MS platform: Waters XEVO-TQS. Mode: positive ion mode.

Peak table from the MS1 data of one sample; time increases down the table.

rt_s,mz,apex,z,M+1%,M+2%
148,128.626,3.7e6,-,-,-
148,167.051,3.6e6,-,-,-
148,60.676,3.2e6,-,-,-
148,166.859,3.2e6,-,-,-
148,163.464,3.2e6,-,-,-
148,337.127,3.1e6,-,-,-
148,236.403,2.9e6,-,-,-
148,83.348,2.7e6,-,-,-
148,250.939,2.4e6,-,-,-
150,58.883,3.7e7,-,-,-
150,59.011,3.5e7,-,-,-
150,58.819,3.5e7,-,-,-
150,58.691,3.4e7,-,-,-
150,59.203,3.4e7,-,-,-
150,58.755,3.2e7,-,-,-
150,59.267,3.0e7,-,-,-
150,60.100,3.0e7,-,-,-
150,60.164,2.8e7,-,-,-
150,59.844,2.6e7,-,-,-
150,60.228,2.5e7,-,-,-
150,59.395,2.4e7,-,-,-
150,59.651,2.2e7,-,-,-
150,60.292,2.2e7,-,-,-
150,60.356,2.0e7,-,-,-
150,59.459,1.4e7,-,-,-
150,147.454,1.1e7,-,-,-
150,161.607,1.1e7,-,-,-
150,58.434,1.0e7,-,-,-
150,145.533,8.5e6,-,-,-
150,55.809,8.0e6,-,-,-
150,60.420,7.5e6,-,-,-
150,234.098,7.3e6,-,-,-
150,163.913,7.2e6,-,-,-
150,55.681,6.7e6,-,-,-
150,56.257,6.6e6,-,-,-
150,55.616,5.7e6,-,-,-
150,145.597,5.6e6,-,-,-
150,199.390,5.5e6,-,-,-
150,163.593,5.4e6,-,-,-
150,144.124,5.0e6,-,-,-
150,56.385,5.0e6,-,-,-
150,222.059,4.9e6,-,-,-
150,221.803,4.6e6,-,-,-
150,60.932,4.4e6,-,-,-
150,60.740,3.9e6,-,-,-
150,167.307,3.9e6,-,-,-
150,167.179,3.8e6,-,-,-
150,61.060,3.3e6,-,-,-
150,129.011,2.7e6,-,-,-
150,221.739,2.6e6,-,-,-
150,128.755,2.5e6,-,-,-
152,163.528,6.6e6,-,-,-
152,178.065,3.8e6,-,-,-
152,188.311,2.7e6,-,-,-
154,285.069,2.8e6,-,-,-
154,198.557,2.6e6,-,-,-
156,157.765,2.8e6,-,-,-
158,139.898,1.0e7,-,-,-
158,140.218,8.9e6,-,-,-
158,140.026,8.3e6,-,-,-
158,182.356,7.7e6,-,-,-
158,182.100,7.5e6,-,-,-
158,139.642,7.5e6,-,-,-
158,182.292,7.2e6,-,-,-
158,181.716,5.2e6,-,-,-
158,182.548,4.0e6,-,-,-
158,140.410,3.6e6,-,-,-
158,196.828,3.1e6,-,-,-
158,267.460,2.7e6,-,-,-
158,235.378,2.5e6,-,-,-
160,139.834,1.1e7,-,-,-
160,182.228,7.7e6,-,-,-
160,182.164,7.1e6,-,-,-
160,181.972,6.6e6,-,-,-
160,182.036,6.6e6,-,-,-
160,181.908,6.2e6,-,-,-
160,181.844,5.5e6,-,-,-
160,181.780,5.3e6,-,-,-
160,200.158,2.8e6,-,-,-
160,128.883,2.3e6,-,-,-
160,188.440,2.3e6,-,-,-
162,139.449,6.1e6,-,-,-
162,269.445,4.3e6,-,-,-
164,182.420,4.6e6,-,-,-
166,222.187,4.3e6,-,-,-
166,150.464,3.9e6,-,-,-
166,182.484,3.6e6,-,-,-
166,234.418,3.3e6,-,-,-
166,60.612,3.2e6,-,-,-
166,285.005,3.2e6,-,-,-
166,205.153,3.0e6,-,-,-
166,268.484,2.8e6,-,-,-
166,130.292,2.8e6,-,-,-
166,158.213,2.8e6,-,-,-
166,110.695,2.8e6,-,-,-
166,205.217,2.3e6,-,-,-
166,280.075,1.9e6,-,-,-
168,181.459,2.2e7,-,-,-
168,179.602,1.2e7,-,-,-
168,145.533,8.0e6,-,-,-
